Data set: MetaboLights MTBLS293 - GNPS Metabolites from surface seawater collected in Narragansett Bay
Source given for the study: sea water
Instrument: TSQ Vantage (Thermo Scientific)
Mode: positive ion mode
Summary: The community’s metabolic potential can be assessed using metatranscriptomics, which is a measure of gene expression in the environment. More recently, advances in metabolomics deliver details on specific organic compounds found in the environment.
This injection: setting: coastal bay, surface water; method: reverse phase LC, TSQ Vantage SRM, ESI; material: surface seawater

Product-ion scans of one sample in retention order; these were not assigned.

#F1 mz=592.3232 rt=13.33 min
mz: [184.1094, 185.1354, 244.8360, 264.1292, 319.2670, 344.9625, 417.3231, 421.2810, 423.9430, 458.5530, 459.2651, 460.1075, 471.5643, 476.2249, 477.1695, 477.6859, 478.2207, 494.9708, 514.3665, 521.8124, 533.9614, 539.1854, 540.2391, 549.1342, 557.3042, 558.1714, 558.9365, 575.4017, 576.1905, 576.7174, 578.4937, 584.4523]
intensity: [83, 8, 4, 2, 5, 3, 6, 4, 2, 8, 3, 3, 6, 23, 51, 6, 29, 2, 4, 5, 3, 14, 5, 6, 55, 57, 7, 100, 96, 14, 5, 5]

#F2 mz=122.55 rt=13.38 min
mz: [81.0460, 87.8703, 92.8895, 93.9738, 95.0426, 101.9122, 103.9990, 105.0209, 105.9660, 110.9178]
intensity: [12, 25, 20, 76, 19, 47, 32, 100, 18, 77]

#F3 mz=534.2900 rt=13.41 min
mz: [210.9713, 215.2108, 220.8595, 227.2069, 267.2341, 273.9573, 296.2158, 299.8071, 337.0492, 381.9426, 384.2686, 397.0321, 411.2261, 421.7931, 428.9407, 474.2883, 480.8191, 481.5211, 489.8793, 494.3755, 498.0397, 499.1360, 517.0341, 517.6077, 519.0342, 525.2495, 526.0867, 527.1002]
intensity: [7, 2, 3, 11, 10, 7, 4, 14, 12, 4, 31, 3, 9, 6, 27, 10, 58, 7, 12, 13, 16, 22, 5, 4, 4, 100, 18, 9]

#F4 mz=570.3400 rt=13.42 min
mz: [184.0453, 434.3900, 452.2078, 485.6633, 516.2269, 517.1146, 530.2352, 534.2922, 535.3299, 543.3473, 552.2271, 553.2706, 562.0103]
intensity: [9, 5, 100, 3, 10, 2, 4, 47, 5, 3, 91, 3, 4]

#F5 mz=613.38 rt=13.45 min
mz: [177.0592, 219.1891, 235.0318, 239.2500, 243.0543, 323.1239, 327.3608, 353.3044, 359.3978, 367.4497, 374.3803, 410.8643, 413.3639, 415.2278, 492.5529, 506.2776, 515.1177, 539.5834, 543.4462, 556.8726, 559.3905, 566.4784, 568.8071, 575.3627, 577.3142, 583.0591, 594.6682, 595.5053, 604.2341]
intensity: [23, 23, 8, 2, 29, 7, 10, 23, 32, 10, 9, 22, 11, 23, 5, 13, 5, 3, 7, 4, 100, 13, 7, 9, 22, 21, 26, 15, 44]

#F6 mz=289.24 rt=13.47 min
mz: [95.0000, 100.9555, 117.0603, 123.8348, 139.9637, 140.9942, 158.9662, 173.1208, 207.9688, 211.1651, 213.0312, 220.1239, 220.9656, 231.1378, 233.0475, 235.2080, 243.1712, 246.1526, 247.2216, 247.8868, 253.2801, 257.1326, 265.7234, 266.9007, 269.0256, 271.1120, 271.8688, 277.2477]
intensity: [2, 8, 16, 14, 4, 7, 7, 6, 14, 42, 7, 3, 6, 21, 4, 9, 11, 10, 14, 100, 32, 21, 10, 12, 9, 98, 5, 15]

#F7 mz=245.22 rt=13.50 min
mz: [111.0104, 181.0911, 186.9340, 188.1071, 199.0140, 200.0819, 201.2306, 204.1646, 209.1302, 227.0042, 228.1101, 230.1625, 236.2289]
intensity: [4, 2, 9, 3, 11, 100, 3, 9, 8, 21, 4, 5, 2]

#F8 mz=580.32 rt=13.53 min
mz: [183.7999, 331.0041, 382.1275, 415.0869, 416.6802, 450.4166, 464.2465, 472.1559, 486.2951, 504.2341, 508.5457, 512.1206, 516.2120, 530.3513, 530.8785, 535.2352, 544.3017, 548.1861, 549.3890, 561.6666, 562.3273, 563.0148, 571.0807, 571.8698]
intensity: [18, 5, 2, 10, 7, 10, 10, 51, 11, 49, 4, 47, 4, 50, 2, 10, 3, 34, 7, 4, 100, 9, 10, 8]

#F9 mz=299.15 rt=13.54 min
mz: [156.0307, 171.1623, 173.2082, 175.0391, 179.0411, 186.0269, 239.1914, 253.0428, 256.9662, 257.7854, 264.0309, 271.1643, 275.8732, 280.3042, 281.0161, 282.1826, 287.7177]
intensity: [4, 4, 4, 3, 3, 2, 100, 9, 13, 3, 3, 4, 4, 11, 18, 8, 9]

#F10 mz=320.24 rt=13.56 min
mz: [167.9574, 172.9429, 185.1531, 212.1608, 213.0034, 228.1627, 235.8682, 242.8767, 245.9792, 258.2851, 261.2872, 267.2352, 279.2002, 285.1375, 290.2360, 302.1054, 303.1003]
intensity: [3, 100, 4, 9, 70, 5, 3, 3, 6, 3, 8, 43, 2, 47, 3, 15, 20]

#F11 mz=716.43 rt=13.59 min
mz: [221.2360, 235.1911, 262.2872, 299.9458, 502.7680, 517.3656, 524.6227, 568.9883, 599.9949, 656.0933, 676.6927, 681.2922, 698.0754, 698.9464]
intensity: [100, 23, 19, 34, 82, 19, 48, 39, 43, 97, 22, 25, 70, 26]

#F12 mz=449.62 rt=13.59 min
mz: [227.0110, 229.7406, 235.2010, 251.2477, 321.0043, 331.9134, 355.3167, 360.4160, 368.2600, 369.2016, 395.2041, 403.0428, 404.9629, 417.9839, 422.0869, 429.4921, 431.1906, 432.2774, 438.2545, 438.9460, 440.4471]
intensity: [5, 3, 2, 4, 8, 4, 5, 4, 6, 6, 3, 8, 8, 7, 10, 8, 29, 13, 100, 7, 3]
